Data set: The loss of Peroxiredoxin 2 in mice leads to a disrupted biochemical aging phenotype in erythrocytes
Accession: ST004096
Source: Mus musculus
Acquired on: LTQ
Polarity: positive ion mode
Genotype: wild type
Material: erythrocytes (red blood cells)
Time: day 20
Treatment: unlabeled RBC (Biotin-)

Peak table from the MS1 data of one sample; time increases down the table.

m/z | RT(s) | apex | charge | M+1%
968.4 | 38 | 9.5e3 | - | -
943.6 | 38 | 8.3e3 | 1 | 83
910.6 | 38 | 7.3e3 | - | -
550.6 | 38 | 7.1e3 | - | -
780.6 | 38 | 6.7e3 | - | -
798.4 | 38 | 5.7e4 | 1 | 31
730.4 | 38 | 5.5e4 | - | -
496.7 | 38 | 5.2e4 | - | -
648.5 | 38 | 4.9e4 | 1 | 37
632.6 | 38 | 4.8e4 | 1 | 15
800.4 | 38 | 4.7e4 | - | -
662.5 | 38 | 4.4e4 | 1 | 23
580.5 | 38 | 4.4e4 | 1 | 51
700.5 | 38 | 4.1e4 | - | -
594.5 | 38 | 4.1e4 | - | -
428.7 | 38 | 4.0e4 | - | -
716.5 | 38 | 3.9e4 | 1 | 21
902.4 | 38 | 3.8e4 | - | -
746.5 | 38 | 3.5e4 | - | -
934.4 | 38 | 3.4e4 | - | -
768.5 | 38 | 2.5e4 | 1 | 25
292.9 | 38 | 2.4e4 | - | -
868.3 | 38 | 2.3e4 | 1 | 55
532.7 | 38 | 2.3e4 | - | -
748.5 | 38 | 2.0e4 | - | -
622.6 | 38 | 1.9e4 | - | -
498.7 | 38 | 1.7e4 | - | -
858.5 | 38 | 1.6e4 | - | -
690.6 | 38 | 1.6e4 | 1 | 47
870.6 | 38 | 1.6e4 | - | -
808.6 | 38 | 1.5e4 | 1 | 34
749.2 | 38 | 1.4e4 | - | -
893.5 | 38 | 1.3e4 | 1 | 59
444.7 | 38 | 1.3e4 | - | -
674.6 | 38 | 1.3e4 | - | -
722.5 | 38 | 1.2e4 | - | -
528.7 | 38 | 1.2e4 | - | -
758.4 | 38 | 1.2e4 | 1 | 77
696.6 | 38 | 1.2e4 | - | -
554.7 | 38 | 1.0e4 | 1 | 53
